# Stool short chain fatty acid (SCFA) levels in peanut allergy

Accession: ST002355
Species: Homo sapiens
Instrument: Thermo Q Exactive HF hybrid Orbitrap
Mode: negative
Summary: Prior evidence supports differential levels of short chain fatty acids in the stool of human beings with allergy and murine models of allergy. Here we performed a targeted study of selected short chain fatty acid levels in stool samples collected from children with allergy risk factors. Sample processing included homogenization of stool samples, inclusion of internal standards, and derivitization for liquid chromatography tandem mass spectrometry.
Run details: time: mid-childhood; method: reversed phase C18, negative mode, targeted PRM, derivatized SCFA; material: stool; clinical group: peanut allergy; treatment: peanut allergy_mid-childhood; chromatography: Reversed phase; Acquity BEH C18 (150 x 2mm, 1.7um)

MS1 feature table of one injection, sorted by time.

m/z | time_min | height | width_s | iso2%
225.915 | 9.03 | 6.9e3 | 21 | -
410.133 | 9.03 | 6.4e3 | 3 | -
343.138 | 9.03 | 9.9e3 | 6 | -
312.099 | 9.03 | 6.7e3 | 5 | -
190.946 | 9.04 | 1.2e4 | 32 | -
426.848 | 9.04 | 6.4e3 | 24 | -
246.886 | 9.04 | 2.6e4 | 61 | -
409.130 | 9.04 | 2.6e4 | 5 | -
329.838 | 9.04 | 8.3e3 | 57 | -
257.175 | 9.04 | 7.0e3 | 7 | -
262.911 | 9.05 | 2.9e4 | 63 | -
214.018 | 9.05 | 7.6e3 | 23 | -
222.906 | 9.05 | 7.1e3 | 6 | -
309.856 | 9.05 | 6.3e3 | 13 | -
174.915 | 9.05 | 9.9e3 | 1 | -
209.012 | 9.05 | 6.4e3 | 10 | -
341.106 | 9.06 | 9.8e3 | 11 | -
182.988 | 9.06 | 7.3e3 | 4 | -
327.974 | 9.06 | 6.5e3 | 6 | -
461.159 | 9.06 | 8.9e3 | 25 | -
235.989 | 9.06 | 7.8e3 | 4 | -
390.874 | 9.07 | 9.4e3 | 60 | -
369.174 | 9.07 | 9.0e3 | 8 | -
328.130 | 9.08 | 1.0e4 | 5 | -
349.109 | 9.08 | 6.5e3 | 3 | -
387.106 | 9.08 | 7.9e3 | 4 | -
377.867 | 9.08 | 7.1e3 | 5 | -
385.939 | 9.08 | 6.8e3 | 11 | -
437.098 | 9.09 | 1.3e4 | 3 | -
237.956 | 9.09 | 6.6e3 | 4 | -
464.117 | 9.09 | 9.8e3 | 3 | -
430.860 | 9.09 | 9.4e3 | 59 | -
444.891 | 9.10 | 8.9e3 | 49 | -
288.914 | 9.10 | 7.5e3 | 6 | -
470.142 | 9.10 | 1.8e4 | 3 | -
425.161 | 9.10 | 1.8e4 | 5 | -
271.064 | 9.10 | 8.3e3 | 6 | -
420.841 | 9.11 | 1.2e4 | 60 | -
442.148 | 9.12 | 1.4e4 | 2 | -
263.889 | 9.12 | 6.4e3 | 29 | -
325.906 | 9.12 | 1.2e4 | 59 | -
344.979 | 9.12 | 1.1e4 | 5 | -
169.833 | 9.12 | 7.6e3 | 20 | -
266.994 | 9.12 | 7.1e3 | 6 | -
246.157 | 9.12 | 6.8e3 | 2 | -
228.095 | 9.12 | 6.4e3 | 6 | -
187.060 | 9.12 | 6.3e3 | 2 | -
379.108 | 9.12 | 1.8e4 | 3 | -
181.015 | 9.12 | 1.0e4 | 8 | -
243.148 | 9.12 | 7.6e3 | 3 | -
234.158 | 9.12 | 6.6e3 | 6 | -
171.102 | 9.13 | 7.4e3 | 11 | -
209.918 | 9.13 | 8.4e3 | 59 | -
280.131 | 9.13 | 7.6e3 | 2 | -
203.056 | 9.13 | 6.8e3 | 14 | -
222.051 | 9.14 | 1.1e4 | 3 | -
393.099 | 9.14 | 8.1e3 | 3 | -
267.887 | 9.14 | 6.5e3 | 5 | -
307.150 | 9.14 | 6.4e3 | 2 | -
339.144 | 9.14 | 7.4e3 | 5 | -
200.128 | 9.14 | 6.6e3 | 8 | -
162.019 | 9.15 | 7.0e3 | 7 | -
324.175 | 9.15 | 1.6e4 | 3 | -
449.123 | 9.15 | 7.5e3 | 8 | -
182.988 | 9.15 | 6.5e3 | 3 | -
191.070 | 9.16 | 6.6e3 | 7 | -
369.127 | 9.16 | 7.2e3 | 7 | -
392.869 | 9.16 | 6.3e3 | 5 | -
257.819 | 9.17 | 1.2e4 | 58 | -
380.159 | 9.17 | 7.7e3 | 12 | -
163.940 | 9.17 | 6.3e3 | 2 | -
237.101 | 9.18 | 9.7e3 | 2 | -
313.128 | 9.18 | 8.8e3 | 4 | -
332.994 | 9.18 | 6.8e3 | 2 | -
408.223 | 9.18 | 6.8e3 | 2 | -
329.160 | 9.18 | 6.5e3 | 4 | -
472.220 | 9.18 | 6.3e3 | 3 | -
285.116 | 9.18 | 2.3e4 | 4 | -
201.905 | 9.18 | 1.8e4 | 67 | -
160.934 | 9.18 | 1.2e4 | 32 | -
154.989 | 9.18 | 7.9e3 | 12 | -
402.898 | 9.18 | 6.3e3 | 2 | -
327.180 | 9.19 | 1.7e4 | 24 | -
261.851 | 9.19 | 1.6e4 | 60 | -
185.915 | 9.19 | 1.3e4 | 52 | -
282.109 | 9.19 | 6.6e3 | 1 | -
373.149 | 9.19 | 6.4e3 | 7 | -
152.034 | 9.19 | 1.1e4 | 6 | -
304.091 | 9.19 | 7.7e3 | 2 | -
275.906 | 9.19 | 7.5e3 | 22 | -
212.910 | 9.19 | 7.1e3 | 16 | -
310.862 | 9.19 | 7.0e3 | 28 | -
285.170 | 9.19 | 6.3e3 | 5 | -
454.209 | 9.20 | 1.7e4 | 3 | -
159.981 | 9.20 | 8.2e3 | 53 | -
328.130 | 9.20 | 8.1e3 | 2 | -
275.075 | 9.20 | 2.7e4 | 3 | -
178.814 | 9.20 | 1.0e4 | 4 | -
223.901 | 9.20 | 9.8e3 | 59 | -
180.929 | 9.20 | 9.7e3 | 4 | -
387.148 | 9.20 | 7.0e3 | 6 | -
427.077 | 9.21 | 2.7e4 | 3 | -
379.119 | 9.21 | 2.0e4 | 6 | -
339.109 | 9.21 | 1.8e4 | 2 | -
320.891 | 9.21 | 1.8e4 | 60 | -
165.930 | 9.21 | 6.8e3 | 3 | -
335.147 | 9.22 | 2.8e4 | 5 | -
208.934 | 9.22 | 1.9e4 | 62 | -
151.039 | 9.22 | 1.8e4 | 17 | -
204.956 | 9.22 | 1.7e4 | 6 | -
349.081 | 9.23 | 3.1e4 | 4 | -
182.988 | 9.23 | 1.0e4 | 2 | -
307.050 | 9.24 | 3.0e4 | 2 | -
341.160 | 9.24 | 2.5e4 | 12 | -
341.179 | 9.24 | 2.4e4 | 51 | -
229.165 | 9.24 | 2.2e4 | 5 | -
235.944 | 9.24 | 2.4e4 | 6 | -
415.073 | 9.24 | 2.3e4 | 5 | -
339.053 | 9.24 | 2.0e4 | 4 | -
187.933 | 9.24 | 1.8e4 | 12 | -
456.075 | 9.24 | 1.7e4 | 4 | -
389.077 | 9.25 | 2.8e4 | 4 | -
304.143 | 9.25 | 2.4e4 | 4 | -
345.057 | 9.25 | 2.0e4 | 4 | -
439.140 | 9.25 | 2.0e4 | 5 | -
174.996 | 9.25 | 1.8e4 | 13 | -
339.127 | 9.26 | 3.1e4 | 16 | -
321.176 | 9.26 | 3.1e4 | 4 | -
382.051 | 9.26 | 3.0e4 | 4 | -
241.054 | 9.26 | 2.9e4 | 5 | -
175.968 | 9.26 | 2.3e4 | 6 | -
283.048 | 9.26 | 2.2e4 | 4 | -
160.914 | 9.26 | 2.0e4 | 7 | -
372.022 | 9.27 | 3.1e4 | 5 | -
296.890 | 9.27 | 2.7e4 | 77 | -
325.086 | 9.27 | 3.0e4 | 4 | -
327.084 | 9.28 | 2.0e4 | 2 | -
172.097 | 9.28 | 2.0e4 | 3 | -
362.090 | 9.28 | 2.0e4 | 5 | -
294.885 | 9.28 | 1.9e4 | 2 | -
208.931 | 9.28 | 1.8e4 | 2 | -
299.919 | 9.28 | 2.8e4 | 14 | -
297.116 | 9.28 | 2.8e4 | 2 | -
298.943 | 9.28 | 2.4e4 | 5 | -
332.922 | 9.28 | 2.1e4 | 3 | -
359.871 | 9.28 | 1.6e4 | 1 | -
427.858 | 9.28 | 1.4e4 | 2 | -
196.944 | 9.28 | 1.1e4 | 2 | -
317.089 | 9.29 | 2.5e4 | 2 | -
358.147 | 9.29 | 1.8e4 | 1 | -
326.904 | 9.29 | 1.5e4 | 14 | -
227.966 | 9.29 | 1.5e4 | 13 | -
176.883 | 9.29 | 2.1e4 | 2 | -
461.159 | 9.29 | 1.7e4 | 2 | -
443.865 | 9.29 | 1.5e4 | 13 | -
224.921 | 9.29 | 1.5e4 | 7 | -
162.911 | 9.29 | 1.2e4 | 3 | -
379.233 | 9.29 | 1.0e4 | 9 | -
343.042 | 9.29 | 1.0e4 | 2 | -
385.133 | 9.29 | 1.0e4 | 9 | -
188.907 | 9.30 | 1.6e4 | 13 | -
241.892 | 9.30 | 2.2e4 | 12 | -
288.953 | 9.30 | 1.3e4 | 9 | -
273.918 | 9.30 | 1.1e4 | 10 | -
212.910 | 9.30 | 9.7e3 | 11 | -
201.149 | 9.30 | 9.5e3 | 4 | -
239.128 | 9.30 | 7.1e3 | 5 | -
176.816 | 9.30 | 7.0e3 | 4 | -
290.873 | 9.31 | 1.7e4 | 12 | -
152.034 | 9.31 | 1.3e4 | 7 | -
391.897 | 9.31 | 1.2e4 | 9 | -
362.875 | 9.31 | 1.0e4 | 12 | -
315.144 | 9.31 | 9.5e3 | 11 | -
237.956 | 9.31 | 6.8e3 | 8 | -
174.997 | 9.31 | 1.2e4 | 3 | -
309.879 | 9.31 | 1.2e4 | 11 | -
310.862 | 9.31 | 9.9e3 | 5 | -
162.892 | 9.31 | 9.4e3 | 9 | -
255.123 | 9.31 | 9.3e3 | 10 | -
179.902 | 9.31 | 8.6e3 | 12 | -
181.016 | 9.31 | 7.9e3 | 2 | -
274.885 | 9.31 | 7.7e3 | 8 | -
275.075 | 9.31 | 6.3e3 | 2 | -
237.101 | 9.31 | 1.5e4 | 3 | -
464.878 | 9.31 | 7.4e3 | 11 | -
283.085 | 9.31 | 6.6e3 | 2 | -
182.988 | 9.31 | 6.6e3 | 7 | -
424.911 | 9.31 | 6.5e3 | 6 | -
154.989 | 9.32 | 8.0e3 | 10 | -
369.905 | 9.32 | 7.5e3 | 4 | -
387.876 | 9.32 | 6.5e3 | 2 | -
336.856 | 9.32 | 6.3e3 | 3 | -
313.111 | 9.32 | 6.3e3 | 10 | -
304.091 | 9.32 | 9.7e3 | 3 | -
433.093 | 9.32 | 8.3e3 | 2 | -
327.974 | 9.32 | 7.3e3 | 4 | -
328.894 | 9.32 | 7.2e3 | 11 | -
361.129 | 9.33 | 1.2e4 | 4 | -
332.994 | 9.33 | 1.1e4 | 3 | -
392.183 | 9.33 | 8.0e3 | 2 | -
294.985 | 9.33 | 7.7e3 | 10 | -
352.853 | 9.33 | 2.3e4 | 12 | -
361.202 | 9.33 | 1.6e4 | 3 | -
339.127 | 9.33 | 1.5e4 | 12 | -
383.111 | 9.33 | 1.3e4 | 3 | -
208.061 | 9.33 | 1.3e4 | 11 | -
183.027 | 9.33 | 6.8e3 | 4 | -
388.878 | 9.33 | 6.5e3 | 1 | -
163.896 | 9.34 | 2.5e4 | 11 | -
429.859 | 9.34 | 1.1e4 | 11 | -
437.848 | 9.34 | 6.3e3 | 4 | -
168.029 | 9.34 | 1.4e4 | 12 | -
213.022 | 9.34 | 1.2e4 | 12 | -
344.125 | 9.34 | 8.6e3 | 9 | -
235.861 | 9.34 | 8.5e3 | 6 | -
316.906 | 9.34 | 8.3e3 | 9 | -
411.109 | 9.34 | 8.3e3 | 4 | -
217.865 | 9.34 | 2.7e4 | 12 | -
349.937 | 9.34 | 2.1e4 | 13 | -
273.171 | 9.34 | 1.8e4 | 3 | -
174.914 | 9.34 | 1.7e4 | 13 | -
330.899 | 9.34 | 1.5e4 | 13 | -
375.877 | 9.34 | 1.4e4 | 12 | -
247.923 | 9.34 | 1.4e4 | 10 | -
201.112 | 9.34 | 1.4e4 | 13 | -
257.819 | 9.34 | 1.2e4 | 11 | -
282.936 | 9.34 | 1.1e4 | 11 | -
180.929 | 9.34 | 1.0e4 | 6 | -
292.870 | 9.34 | 9.7e3 | 11 | -
150.946 | 9.34 | 9.5e3 | 9 | -
255.033 | 9.34 | 8.0e3 | 10 | -
190.904 | 9.34 | 7.9e3 | 9 | -
187.873 | 9.34 | 6.5e3 | 10 | -
382.861 | 9.34 | 6.3e3 | 2 | -
314.874 | 9.35 | 1.4e4 | 13 | -
388.891 | 9.35 | 1.0e4 | 11 | -
190.946 | 9.35 | 9.0e3 | 10 | -
342.146 | 9.35 | 7.6e3 | 7 | -
275.906 | 9.35 | 6.3e3 | 5 | -
250.887 | 9.35 | 1.4e4 | 12 | -
199.899 | 9.35 | 1.1e4 | 9 | -
269.139 | 9.35 | 6.5e3 | 1 | -
430.860 | 9.36 | 9.2e3 | 7 | -
247.890 | 9.36 | 6.6e3 | 3 | -
271.155 | 9.36 | 1.7e4 | 4 | -
217.927 | 9.37 | 1.5e4 | 3 | -
209.833 | 9.37 | 1.3e4 | 11 | -
267.848 | 9.37 | 1.2e4 | 11 | -
242.874 | 9.37 | 1.2e4 | 4 | -
263.889 | 9.37 | 6.8e3 | 8 | -
475.104 | 9.37 | 2.4e4 | 3 | -
370.886 | 9.37 | 1.9e4 | 13 | -
215.929 | 9.37 | 1.7e4 | 4 | -
292.909 | 9.37 | 1.0e4 | 11 | -
283.913 | 9.37 | 8.8e3 | 11 | -
322.904 | 9.37 | 7.8e3 | 11 | -
157.049 | 9.38 | 8.8e3 | 12 | -
174.996 | 9.38 | 1.7e4 | 4 | -
420.841 | 9.38 | 1.1e4 | 10 | -
181.015 | 9.38 | 1.0e4 | 4 | -
235.990 | 9.38 | 8.6e3 | 5 | -
342.213 | 9.38 | 8.2e3 | 4 | -
318.952 | 9.38 | 6.5e3 | 2 | -
362.902 | 9.38 | 6.3e3 | 3 | -
241.882 | 9.39 | 1.0e4 | 11 | -
334.141 | 9.39 | 9.3e3 | 3 | -
411.854 | 9.39 | 6.5e3 | 8 | -
261.851 | 9.40 | 1.9e4 | 13 | -
467.054 | 9.40 | 1.8e4 | 3 | -
331.932 | 9.40 | 1.6e4 | 13 | -
449.015 | 9.40 | 1.4e4 | 3 | -
389.038 | 9.40 | 1.0e4 | 3 | -
365.889 | 9.40 | 9.5e3 | 3 | -
476.002 | 9.40 | 9.3e3 | 3 | -
171.026 | 9.40 | 9.3e3 | 11 | -
428.978 | 9.40 | 7.6e3 | 2 | -
252.883 | 9.40 | 7.4e3 | 2 | -
273.134 | 9.40 | 7.3e3 | 6 | -
395.072 | 9.40 | 6.4e3 | 3 | -
435.043 | 9.40 | 1.7e4 | 3 | -
477.010 | 9.40 | 1.6e4 | 3 | -
174.997 | 9.40 | 1.2e4 | 3 | -
243.123 | 9.40 | 8.9e3 | 11 | -
429.056 | 9.40 | 8.1e3 | 2 | -
159.981 | 9.40 | 6.4e3 | 6 | -
463.896 | 9.41 | 1.1e4 | 11 | -
461.038 | 9.41 | 1.0e4 | 3 | -
320.903 | 9.41 | 9.1e3 | 10 | -
493.149 | 9.41 | 8.8e3 | 4 | -
247.166 | 9.41 | 6.4e3 | 4 | -
361.872 | 9.42 | 2.1e4 | 14 | -
317.892 | 9.42 | 1.2e4 | 12 | -
327.191 | 9.42 | 7.9e3 | 11 | -
285.171 | 9.42 | 7.7e3 | 6 | -
324.942 | 9.42 | 7.0e3 | 8 | -
313.128 | 9.42 | 6.6e3 | 8 | -
325.165 | 9.42 | 6.6e3 | 4 | -
318.875 | 9.42 | 1.1e4 | 12 | -
390.874 | 9.42 | 8.8e3 | 11 | -
255.822 | 9.43 | 1.2e4 | 10 | -
203.056 | 9.43 | 6.9e3 | 3 | -
275.906 | 9.43 | 6.7e3 | 2 | -
182.899 | 9.43 | 1.3e4 | 13 | -
383.207 | 9.44 | 2.1e4 | 5 | -
322.886 | 9.44 | 1.4e4 | 12 | -
417.116 | 9.44 | 9.7e3 | 1 | -
312.935 | 9.44 | 7.9e3 | 1 | -
219.949 | 9.44 | 6.8e3 | 10 | -
385.939 | 9.44 | 6.6e3 | 6 | -
160.934 | 9.44 | 1.5e4 | 11 | -
345.170 | 9.44 | 1.1e4 | 3 | -
167.836 | 9.44 | 8.3e3 | 8 | -
185.081 | 9.44 | 8.2e3 | 10 | -
473.088 | 9.44 | 2.4e4 | 3 | -
337.202 | 9.44 | 1.8e4 | 5 | -
165.893 | 9.44 | 9.6e3 | 10 | -
430.860 | 9.44 | 8.2e3 | 3 | -
249.934 | 9.44 | 6.5e3 | 5 | -
201.076 | 9.44 | 6.3e3 | 3 | -
495.088 | 9.45 | 1.6e4 | 3 | -
368.086 | 9.45 | 1.4e4 | 3 | -
379.108 | 9.45 | 1.1e4 | 2 | -
181.931 | 9.45 | 8.0e3 | 3 | -
342.947 | 9.45 | 7.8e3 | 11 | -
426.848 | 9.45 | 6.3e3 | 5 | -
490.096 | 9.46 | 2.3e4 | 3 | -
327.180 | 9.46 | 2.1e4 | 12 | -
215.009 | 9.46 | 1.9e4 | 2 | -
363.095 | 9.46 | 1.7e4 | 3 | -
463.077 | 9.46 | 1.5e4 | 3 | -
242.874 | 9.46 | 1.2e4 | 2 | -
336.075 | 9.46 | 9.7e3 | 2 | -
459.884 | 9.46 | 7.0e3 | 2 | -
342.146 | 9.46 | 6.7e3 | 2 | -
415.137 | 9.46 | 1.6e4 | 3 | -
459.127 | 9.46 | 1.5e4 | 4 | -
165.018 | 9.46 | 1.3e4 | 11 | -
301.918 | 9.46 | 1.1e4 | 11 | -
214.107 | 9.46 | 8.3e3 | 11 | -
244.888 | 9.46 | 7.2e3 | 3 | -
227.128 | 9.47 | 1.1e4 | 4 | -
324.882 | 9.47 | 1.1e4 | 11 | -
325.862 | 9.47 | 8.9e3 | 11 | -
363.869 | 9.47 | 8.2e3 | 10 | -
310.862 | 9.47 | 8.1e3 | 4 | -
268.868 | 9.47 | 7.6e3 | 9 | -
407.187 | 9.47 | 7.4e3 | 8 | -
259.909 | 9.47 | 7.2e3 | 8 | -
376.903 | 9.47 | 1.5e4 | 12 | -
328.167 | 9.47 | 1.1e4 | 4 | -
400.909 | 9.47 | 9.5e3 | 12 | -
411.146 | 9.47 | 9.1e3 | 10 | -
290.903 | 9.47 | 9.0e3 | 11 | -
316.887 | 9.47 | 8.8e3 | 2 | -
380.159 | 9.47 | 8.5e3 | 11 | -
235.861 | 9.47 | 8.1e3 | 6 | -
392.869 | 9.47 | 7.2e3 | 7 | -
323.909 | 9.48 | 1.8e4 | 13 | -
265.148 | 9.48 | 1.6e4 | 10 | -
294.915 | 9.48 | 1.3e4 | 13 | -
373.149 | 9.48 | 9.8e3 | 11 | -
265.890 | 9.49 | 1.9e4 | 12 | -
173.117 | 9.49 | 2.9e4 | 9 | -
253.144 | 9.49 | 2.8e4 | 8 | -
152.045 | 9.50 | 2.7e4 | 3 | -
182.977 | 9.50 | 2.3e4 | 1 | -
321.047 | 9.51 | 2.9e4 | 5 | -
150.982 | 9.51 | 2.5e4 | 1 | -
332.922 | 9.51 | 2.4e4 | 4 | -
369.080 | 9.51 | 2.2e4 | 4 | -
405.060 | 9.51 | 2.1e4 | 4 | -
277.178 | 9.52 | 2.8e4 | 4 | -
186.929 | 9.52 | 2.7e4 | 43 | -
277.014 | 9.52 | 2.5e4 | 3 | -
489.193 | 9.52 | 2.4e4 | 2 | -
333.105 | 9.52 | 2.3e4 | 3 | -
333.015 | 9.52 | 2.3e4 | 3 | -
174.996 | 9.52 | 2.2e4 | 12 | -
200.932 | 9.52 | 2.0e4 | 16 | -
228.960 | 9.52 | 2.0e4 | 3 | -
439.141 | 9.52 | 1.8e4 | 10 | -
232.935 | 9.53 | 3.1e4 | 7 | -
322.913 | 9.53 | 1.9e4 | 6 | -
476.234 | 9.54 | 3.1e4 | 3 | -
339.019 | 9.54 | 2.8e4 | 3 | -
223.127 | 9.54 | 2.6e4 | 6 | -
353.143 | 9.54 | 2.2e4 | 4 | -
174.914 | 9.54 | 1.9e4 | 11 | -
162.911 | 9.54 | 1.5e4 | 3 | -
329.160 | 9.54 | 1.3e4 | 7 | -
331.019 | 9.54 | 3.0e4 | 5 | -
224.998 | 9.55 | 2.2e4 | 1 | -
227.038 | 9.55 | 1.6e4 | 3 | -
340.008 | 9.56 | 1.4e4 | 1 | -
196.921 | 9.56 | 9.7e3 | 1 | -
381.135 | 9.57 | 1.6e4 | 4 | -
181.016 | 9.57 | 1.1e4 | 11 | -
188.907 | 9.57 | 1.5e4 | 36 | -
316.906 | 9.57 | 7.0e3 | 18 | -
257.175 | 9.58 | 9.5e3 | 2 | -
